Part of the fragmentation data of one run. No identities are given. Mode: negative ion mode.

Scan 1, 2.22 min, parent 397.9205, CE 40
peaks = [(54.4916, 0.63), (82.6436, 0.62), (114.1804, 0.73), (177.9675, 1.00), (221.9555, 0.69), (258.4383, 0.69), (352.3326, 0.67)]

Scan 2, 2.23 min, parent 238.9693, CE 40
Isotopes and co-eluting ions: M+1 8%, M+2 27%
peaks = [(59.0140, 1.00), (60.0171, 0.02), (61.0181, 0.04), (109.8822, 0.01), (116.9288, 0.37), (142.9253, 0.11), (152.9327, 0.05), (176.8955, 0.08), (194.9064, 0.27), (194.9795, 0.02), (195.9059, 0.02), (211.9462, 0.06), (220.9028, 0.05), (238.9703, 0.05)]

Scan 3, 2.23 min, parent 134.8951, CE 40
peaks = [(50.9757, 0.02), (54.9457, 0.02), (92.0258, 0.18), (99.9260, 0.06), (134.8951, 1.00)]

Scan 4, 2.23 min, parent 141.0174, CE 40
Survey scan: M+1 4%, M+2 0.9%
peaks = [(59.0140, 1.00), (127.1487, 0.10), (130.1722, 0.11)]

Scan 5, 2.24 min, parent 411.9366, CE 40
peaks = [(59.0140, 1.00), (234.9759, 0.23), (235.9742, 0.54), (388.0702, 0.10)]

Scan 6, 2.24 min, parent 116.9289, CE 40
peaks = [(99.9261, 0.35), (99.9469, 0.01), (100.9263, 0.02), (116.9288, 1.00)]

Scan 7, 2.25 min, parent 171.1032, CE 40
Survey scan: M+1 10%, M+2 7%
peaks = [(127.1134, 0.09), (171.1031, 1.00)]

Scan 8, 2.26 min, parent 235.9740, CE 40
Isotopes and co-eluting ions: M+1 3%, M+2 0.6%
peaks = [(59.0140, 1.00), (60.0174, 0.02), (191.9845, 0.08), (208.9508, 0.03), (235.9741, 0.05)]

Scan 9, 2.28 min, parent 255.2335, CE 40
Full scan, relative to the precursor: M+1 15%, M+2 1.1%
peaks = [(255.1628, 0.01), (255.2337, 1.00), (255.2961, 0.01), (255.3206, 0.01)]

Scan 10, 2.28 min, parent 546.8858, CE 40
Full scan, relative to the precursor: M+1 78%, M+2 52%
peaks = [(88.0493, 0.71), (228.1732, 0.66), (231.2750, 0.71), (302.2866, 1.00)]

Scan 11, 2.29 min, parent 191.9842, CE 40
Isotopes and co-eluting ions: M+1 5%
peaks = [(59.0140, 1.00), (63.9063, 0.01), (66.8816, 0.01), (90.9238, 0.02), (91.9316, 0.01), (107.9267, 0.06), (149.9377, 0.02), (191.9851, 0.02)]

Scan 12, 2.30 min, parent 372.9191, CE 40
peaks = [(59.0141, 1.00), (167.0631, 0.13), (174.9335, 0.17), (194.9609, 0.14), (236.9726, 0.17), (344.7470, 0.13)]

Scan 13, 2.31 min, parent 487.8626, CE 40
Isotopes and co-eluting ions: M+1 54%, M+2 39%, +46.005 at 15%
peaks = [(62.0827, 0.95), (72.5734, 0.84), (87.1093, 0.92), (114.2174, 0.83), (118.3648, 0.83), (392.7444, 1.00)]

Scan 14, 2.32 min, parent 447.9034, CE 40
peaks = [(66.8949, 0.72), (107.1170, 0.80), (258.1654, 0.80), (345.8719, 1.00), (432.1575, 0.74)]

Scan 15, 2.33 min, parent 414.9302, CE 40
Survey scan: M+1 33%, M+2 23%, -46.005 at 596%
peaks = [(59.0140, 1.00), (236.9715, 0.57), (293.7990, 0.59), (346.2089, 0.54)]

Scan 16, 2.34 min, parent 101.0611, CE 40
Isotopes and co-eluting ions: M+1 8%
peaks = [(59.0149, 0.03), (101.0611, 1.00)]

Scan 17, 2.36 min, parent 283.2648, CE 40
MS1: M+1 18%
peaks = [(283.1751, 0.01), (283.1854, 0.01), (283.2649, 1.00), (283.3217, 0.01), (283.3365, 0.01)]

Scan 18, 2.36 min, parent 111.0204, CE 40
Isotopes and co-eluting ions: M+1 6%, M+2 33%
peaks = [(50.5776, 0.24), (62.2072, 0.27), (67.6911, 0.27), (99.2551, 0.29), (111.0200, 1.00)]

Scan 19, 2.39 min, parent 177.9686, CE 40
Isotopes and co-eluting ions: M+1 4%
peaks = [(59.0140, 1.00), (90.9240, 0.04), (91.9218, 0.01), (91.9313, 0.03), (133.9789, 0.01), (151.9528, 0.02), (177.9689, 0.02)]

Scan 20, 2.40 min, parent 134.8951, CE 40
peaks = [(92.0258, 0.03), (99.9260, 0.05), (134.8951, 1.00)]

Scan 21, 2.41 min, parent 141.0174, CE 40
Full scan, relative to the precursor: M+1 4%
peaks = [(59.0141, 1.00), (90.2019, 0.09), (98.3993, 0.09)]

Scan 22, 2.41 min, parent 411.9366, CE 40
peaks = [(59.0140, 1.00), (191.9846, 0.11), (233.8691, 0.12), (234.9770, 0.12), (235.9740, 0.52), (287.0891, 0.08), (302.2919, 0.22), (381.9666, 0.11)]

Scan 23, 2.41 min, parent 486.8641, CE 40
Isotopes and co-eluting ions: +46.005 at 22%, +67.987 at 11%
peaks = [(56.0001, 0.58), (60.0345, 0.50), (128.8564, 0.55), (174.9546, 0.57), (193.2045, 0.59), (328.9123, 1.00), (380.7484, 0.52)]

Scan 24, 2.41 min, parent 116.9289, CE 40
peaks = [(99.9261, 0.33), (100.9263, 0.02), (116.9288, 1.00)]

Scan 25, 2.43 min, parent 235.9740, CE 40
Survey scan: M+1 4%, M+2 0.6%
peaks = [(59.0140, 1.00), (60.0174, 0.02), (191.9845, 0.08), (208.9511, 0.03), (235.9741, 0.05)]

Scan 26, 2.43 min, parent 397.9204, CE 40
peaks = [(55.9592, 0.87), (58.8909, 0.74), (92.9891, 0.69), (105.0218, 0.72), (122.0573, 0.67), (177.9689, 1.00), (183.8122, 0.90)]

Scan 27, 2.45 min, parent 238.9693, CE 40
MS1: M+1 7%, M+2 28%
peaks = [(59.0140, 1.00), (61.0182, 0.04), (75.0012, 0.02), (116.9290, 0.41), (117.9289, 0.02), (142.9254, 0.10), (152.9328, 0.03), (176.8955, 0.05), (194.9064, 0.33), (194.9812, 0.02), (195.9061, 0.03), (211.9458, 0.05), (220.9027, 0.03), (238.9701, 0.03)]

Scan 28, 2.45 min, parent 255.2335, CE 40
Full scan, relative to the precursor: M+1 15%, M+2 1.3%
peaks = [(63.8078, 0.01), (255.2337, 1.00)]

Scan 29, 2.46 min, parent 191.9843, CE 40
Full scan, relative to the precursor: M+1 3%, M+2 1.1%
peaks = [(59.0140, 1.00), (90.9238, 0.02), (107.9266, 0.06), (168.0542, 0.01)]

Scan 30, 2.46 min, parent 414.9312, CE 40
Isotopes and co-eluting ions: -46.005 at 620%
peaks = [(59.0141, 1.00), (84.0341, 0.46), (103.8837, 0.36), (118.8392, 0.41), (235.7996, 0.48), (235.8268, 0.43), (317.2235, 0.41), (407.9597, 0.41)]

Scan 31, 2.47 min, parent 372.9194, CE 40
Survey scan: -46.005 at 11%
peaks = [(53.9905, 0.14), (59.0140, 1.00), (236.9732, 0.32), (302.3056, 0.19), (346.3842, 0.15)]

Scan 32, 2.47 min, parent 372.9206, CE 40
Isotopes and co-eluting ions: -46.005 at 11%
peaks = [(58.9278, 0.12), (59.0141, 1.00), (113.9508, 0.12), (115.9210, 0.15), (158.9396, 0.11), (174.9328, 0.17), (205.0000, 0.12), (234.9759, 0.16), (236.9750, 0.16), (238.9703, 0.16), (275.9922, 0.14)]

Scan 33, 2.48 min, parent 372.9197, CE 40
peaks = [(59.0140, 1.00), (75.9261, 0.11), (115.9213, 0.16), (149.1332, 0.12), (236.9723, 0.13), (317.2893, 0.13), (361.3794, 0.14)]

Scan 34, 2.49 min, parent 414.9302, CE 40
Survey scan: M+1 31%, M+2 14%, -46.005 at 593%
peaks = [(59.0139, 1.00), (85.6581, 0.36), (170.1003, 0.46), (229.9005, 0.44)]

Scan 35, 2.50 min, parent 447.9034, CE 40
peaks = [(56.7370, 0.57), (87.3262, 0.68), (106.7155, 0.75), (233.7641, 0.74), (363.8816, 1.00), (364.1078, 0.76)]

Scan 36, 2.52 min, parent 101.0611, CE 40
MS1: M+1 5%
peaks = [(79.0892, 0.04), (101.0612, 1.00)]

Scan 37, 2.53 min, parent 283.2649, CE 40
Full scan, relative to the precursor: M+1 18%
peaks = [(283.1734, 0.01), (283.1865, 0.01), (283.2650, 1.00), (283.3220, 0.01), (283.3383, 0.01)]

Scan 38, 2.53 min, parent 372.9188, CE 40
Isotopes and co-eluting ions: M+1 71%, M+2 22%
peaks = [(59.0141, 1.00), (67.9441, 0.12), (115.9211, 0.15), (193.9636, 0.13), (236.9739, 0.16), (254.1497, 0.15), (358.0720, 0.16)]

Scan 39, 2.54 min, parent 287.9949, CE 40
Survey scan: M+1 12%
peaks = [(59.0140, 1.00), (121.1085, 0.08), (152.1411, 0.07), (174.8381, 0.07), (227.9712, 0.12), (276.0978, 0.07)]

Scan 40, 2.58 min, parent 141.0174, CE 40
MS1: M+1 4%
peaks = [(50.3051, 0.09), (52.0602, 0.09), (58.4981, 0.10), (59.0140, 1.00), (65.1218, 0.09)]

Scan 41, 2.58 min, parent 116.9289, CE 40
peaks = [(99.9261, 0.32), (100.9262, 0.02), (116.9289, 1.00)]

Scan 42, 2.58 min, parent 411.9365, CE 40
peaks = [(59.0140, 1.00), (153.0024, 0.12), (159.0838, 0.12), (172.9545, 0.12), (234.9762, 0.23), (235.9740, 0.57)]

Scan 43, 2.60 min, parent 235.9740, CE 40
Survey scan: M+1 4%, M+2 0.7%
peaks = [(59.0140, 1.00), (60.0173, 0.02), (191.9845, 0.08), (208.9510, 0.03), (235.9740, 0.05)]

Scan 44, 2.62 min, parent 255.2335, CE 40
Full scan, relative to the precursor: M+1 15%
peaks = [(237.2231, 0.01), (255.2336, 1.00)]

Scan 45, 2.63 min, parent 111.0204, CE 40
peaks = [(83.0143, 0.32), (91.9011, 0.33), (111.0202, 1.00)]

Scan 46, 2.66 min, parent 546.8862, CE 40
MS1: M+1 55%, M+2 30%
peaks = [(72.7257, 0.96), (83.8701, 0.95), (129.4449, 0.91), (189.3761, 1.00), (499.8804, 0.96)]

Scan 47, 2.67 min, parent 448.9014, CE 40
peaks = [(57.0784, 0.68), (69.1026, 0.80), (105.8975, 0.80), (118.9879, 0.71), (166.8816, 0.69), (226.9908, 0.80), (249.2527, 0.76), (302.2959, 1.00), (372.0481, 0.87)]

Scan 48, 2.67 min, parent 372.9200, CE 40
peaks = [(59.0142, 1.00), (78.9888, 0.16), (83.9626, 0.16), (236.9722, 0.19)]

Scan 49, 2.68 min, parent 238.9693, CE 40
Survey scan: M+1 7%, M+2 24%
peaks = [(59.0140, 1.00), (60.0172, 0.04), (61.0182, 0.03), (116.9288, 0.38), (117.9290, 0.03), (142.9254, 0.11), (152.9327, 0.05), (176.8955, 0.07), (194.9064, 0.32), (194.9794, 0.02), (195.9068, 0.03), (211.9462, 0.04), (220.9028, 0.06), (238.9702, 0.04)]

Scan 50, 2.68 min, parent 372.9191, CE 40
peaks = [(59.0141, 1.00), (68.0126, 0.14), (115.9211, 0.20), (119.0900, 0.15), (136.1216, 0.13), (193.9633, 0.15), (194.9649, 0.14), (236.9732, 0.22)]

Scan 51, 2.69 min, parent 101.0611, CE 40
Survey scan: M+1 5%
peaks = [(75.0135, 0.04), (101.0611, 1.00)]

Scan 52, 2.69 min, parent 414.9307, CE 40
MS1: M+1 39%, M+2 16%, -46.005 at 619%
peaks = [(83.7326, 0.73), (103.8150, 0.82), (136.9353, 0.89), (152.5154, 0.82), (171.9311, 0.81), (197.6053, 1.00)]

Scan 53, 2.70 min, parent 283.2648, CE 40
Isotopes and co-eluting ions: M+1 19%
peaks = [(70.8154, 0.01), (283.2649, 1.00)]

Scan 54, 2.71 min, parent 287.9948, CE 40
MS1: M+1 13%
peaks = [(59.0141, 1.00), (73.0738, 0.07), (129.9106, 0.07), (201.9550, 0.08), (202.2506, 0.07), (232.8784, 0.08)]

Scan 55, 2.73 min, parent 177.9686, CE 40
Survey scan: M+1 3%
peaks = [(59.0140, 1.00), (90.9240, 0.03), (91.9218, 0.01), (91.9320, 0.03), (150.9346, 0.01), (151.9530, 0.03), (177.9686, 0.02)]

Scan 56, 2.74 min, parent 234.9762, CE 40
peaks = [(59.0140, 1.00), (89.9261, 0.01), (106.9290, 0.01), (148.9395, 0.04), (190.9865, 0.02), (191.9844, 0.03), (207.9530, 0.04), (234.9761, 0.04)]

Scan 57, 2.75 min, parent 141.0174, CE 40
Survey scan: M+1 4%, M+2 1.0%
peaks = [(59.0140, 1.00), (60.1226, 0.10), (63.7235, 0.09), (137.4490, 0.10)]

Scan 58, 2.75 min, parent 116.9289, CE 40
peaks = [(99.9261, 0.34), (100.9262, 0.02), (116.9289, 1.00)]

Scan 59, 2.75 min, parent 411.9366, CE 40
peaks = [(59.0140, 1.00), (234.8677, 0.12), (234.9775, 0.16), (235.9738, 0.64), (259.9581, 0.09), (298.7785, 0.11), (309.3506, 0.12)]

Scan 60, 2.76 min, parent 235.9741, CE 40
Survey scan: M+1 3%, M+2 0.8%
peaks = [(59.0140, 1.00), (60.0173, 0.02), (191.9845, 0.09), (208.9507, 0.02), (235.9740, 0.05)]

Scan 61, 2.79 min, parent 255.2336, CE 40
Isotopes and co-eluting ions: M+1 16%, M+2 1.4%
peaks = [(63.8077, 0.01), (255.2336, 1.00)]

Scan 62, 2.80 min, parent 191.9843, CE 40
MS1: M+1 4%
peaks = [(59.0140, 1.00), (79.9992, 0.01), (90.9235, 0.02), (101.1396, 0.02), (107.9266, 0.06), (150.9346, 0.02)]

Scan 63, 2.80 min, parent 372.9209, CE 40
peaks = [(59.0140, 1.00), (115.9210, 0.16), (140.1775, 0.14), (174.9341, 0.20), (236.9728, 0.29), (302.2896, 0.26), (325.0285, 0.18)]

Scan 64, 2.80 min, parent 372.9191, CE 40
peaks = [(59.0140, 1.00), (115.9213, 0.17), (174.9346, 0.12), (193.9633, 0.20), (235.9729, 0.15), (236.9729, 0.21), (299.0929, 0.16)]

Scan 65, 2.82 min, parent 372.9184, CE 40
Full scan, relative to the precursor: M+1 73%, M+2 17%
peaks = [(55.9295, 0.12), (59.0140, 1.00), (80.9610, 0.13), (174.9345, 0.24), (193.9639, 0.19), (234.9758, 0.14)]

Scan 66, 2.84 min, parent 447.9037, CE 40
peaks = [(72.9253, 0.74), (89.0506, 0.88), (172.9605, 0.78), (180.8583, 0.77), (302.3045, 1.00)]

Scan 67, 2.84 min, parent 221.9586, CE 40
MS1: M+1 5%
peaks = [(59.0140, 1.00), (90.9239, 0.06), (145.9428, 0.05), (177.9687, 0.47)]

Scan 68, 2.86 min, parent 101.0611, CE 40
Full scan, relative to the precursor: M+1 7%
peaks = [(57.0348, 0.06), (101.0610, 1.00)]

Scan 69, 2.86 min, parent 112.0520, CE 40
peaks = [(81.8152, 0.07), (112.0520, 1.00)]

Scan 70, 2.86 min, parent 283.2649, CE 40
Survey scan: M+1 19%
peaks = [(70.8154, 0.01), (283.2649, 1.00)]

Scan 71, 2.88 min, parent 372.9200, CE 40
peaks = [(59.0140, 1.00), (72.0520, 0.16), (115.9210, 0.23), (145.0063, 0.17), (234.9755, 0.19), (236.9716, 0.26), (247.2124, 0.15), (265.8256, 0.15)]

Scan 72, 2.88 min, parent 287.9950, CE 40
peaks = [(59.0140, 1.00), (141.8149, 0.07), (160.1770, 0.07), (227.9743, 0.10)]

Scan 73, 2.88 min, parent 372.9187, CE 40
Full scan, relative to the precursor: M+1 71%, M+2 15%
peaks = [(54.9142, 0.18), (59.0139, 1.00), (87.9589, 0.16), (115.9209, 0.20), (174.9340, 0.20), (236.9720, 0.21)]

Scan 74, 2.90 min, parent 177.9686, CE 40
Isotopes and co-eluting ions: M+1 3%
peaks = [(59.0140, 1.00), (90.9237, 0.05), (91.9215, 0.02), (91.9318, 0.03), (151.9534, 0.03), (177.9689, 0.02)]

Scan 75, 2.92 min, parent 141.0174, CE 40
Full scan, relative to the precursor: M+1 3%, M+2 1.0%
peaks = [(59.0140, 1.00), (73.0765, 0.10), (78.6663, 0.11)]

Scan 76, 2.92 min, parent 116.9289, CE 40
peaks = [(99.9261, 0.34), (100.9262, 0.02), (116.9288, 1.00)]

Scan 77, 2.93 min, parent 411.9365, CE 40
peaks = [(59.0141, 1.00), (74.0086, 0.12), (106.0671, 0.10), (234.9758, 0.21), (235.9736, 0.42), (381.8938, 0.11)]

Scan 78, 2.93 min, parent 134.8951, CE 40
peaks = [(99.9259, 0.05), (109.9379, 0.01), (117.9778, 0.01), (134.8950, 1.00)]

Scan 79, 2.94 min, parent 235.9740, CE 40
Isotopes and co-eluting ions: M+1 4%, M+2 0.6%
peaks = [(59.0140, 1.00), (60.0174, 0.02), (191.9846, 0.08), (208.9508, 0.03), (235.9741, 0.05)]

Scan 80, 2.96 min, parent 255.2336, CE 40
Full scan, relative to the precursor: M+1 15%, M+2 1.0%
peaks = [(63.8078, 0.01), (255.2337, 1.00)]

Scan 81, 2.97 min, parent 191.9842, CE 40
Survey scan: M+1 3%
peaks = [(56.0171, 0.01), (59.0140, 1.00), (81.0740, 0.02), (107.9267, 0.06), (149.9369, 0.02)]

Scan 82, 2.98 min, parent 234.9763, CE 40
peaks = [(59.0140, 1.00), (89.9260, 0.01), (106.9287, 0.01), (148.9395, 0.04), (190.9863, 0.02), (191.9847, 0.02), (207.9532, 0.04), (234.9762, 0.03)]

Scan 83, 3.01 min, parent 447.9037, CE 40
peaks = [(51.0455, 0.69), (69.7629, 0.73), (101.1459, 0.74), (145.1663, 0.83), (146.2370, 0.77), (219.5556, 0.69), (266.7504, 0.92), (341.6483, 1.00)]

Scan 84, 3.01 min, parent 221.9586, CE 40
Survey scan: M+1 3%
peaks = [(59.0140, 1.00), (108.0915, 0.06), (177.9683, 0.60), (211.2558, 0.06)]

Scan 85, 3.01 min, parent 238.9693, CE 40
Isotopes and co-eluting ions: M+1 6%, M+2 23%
peaks = [(59.0140, 1.00), (60.0173, 0.03), (61.0183, 0.04), (61.9043, 0.02), (116.9288, 0.54), (117.9292, 0.04), (142.9252, 0.13), (152.9326, 0.04), (176.8958, 0.08), (194.9067, 0.42), (195.9065, 0.03), (211.9470, 0.06), (220.9030, 0.06), (238.9714, 0.03)]

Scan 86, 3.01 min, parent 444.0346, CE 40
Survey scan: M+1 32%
peaks = [(67.8953, 0.45), (74.9467, 0.39), (135.0312, 1.00), (165.1450, 0.59)]

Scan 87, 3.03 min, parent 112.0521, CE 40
peaks = [(71.1006, 0.07), (112.0520, 1.00)]

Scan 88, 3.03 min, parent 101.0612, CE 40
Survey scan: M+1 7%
peaks = [(99.9262, 0.53), (100.9263, 0.41), (100.9339, 0.19), (101.0611, 1.00)]

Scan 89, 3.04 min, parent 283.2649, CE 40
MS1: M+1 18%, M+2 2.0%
peaks = [(70.8154, 0.01), (283.2650, 1.00)]

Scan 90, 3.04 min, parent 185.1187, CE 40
peaks = [(61.9707, 0.27), (149.9118, 0.32), (185.1187, 1.00)]

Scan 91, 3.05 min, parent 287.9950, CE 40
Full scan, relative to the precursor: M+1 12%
peaks = [(50.8607, 0.11), (51.9037, 0.09), (59.0139, 1.00), (69.8043, 0.09), (85.6530, 0.08), (197.3272, 0.09), (201.0668, 0.09)]

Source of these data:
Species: Mus musculus
Acquired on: Thermo Q Exactive HF hybrid Orbitrap
Study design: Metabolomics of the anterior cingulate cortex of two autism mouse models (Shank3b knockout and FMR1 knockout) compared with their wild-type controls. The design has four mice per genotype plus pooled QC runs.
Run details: genotype: wild type; material: anterior cingulate cortex; strain: FVB129 (wild-type control for FMR1); chromatography: Reversed phase; Thermo Hypersil GOLD aQ (100 x 2.1mm,1.9um); treatment: WT
Project: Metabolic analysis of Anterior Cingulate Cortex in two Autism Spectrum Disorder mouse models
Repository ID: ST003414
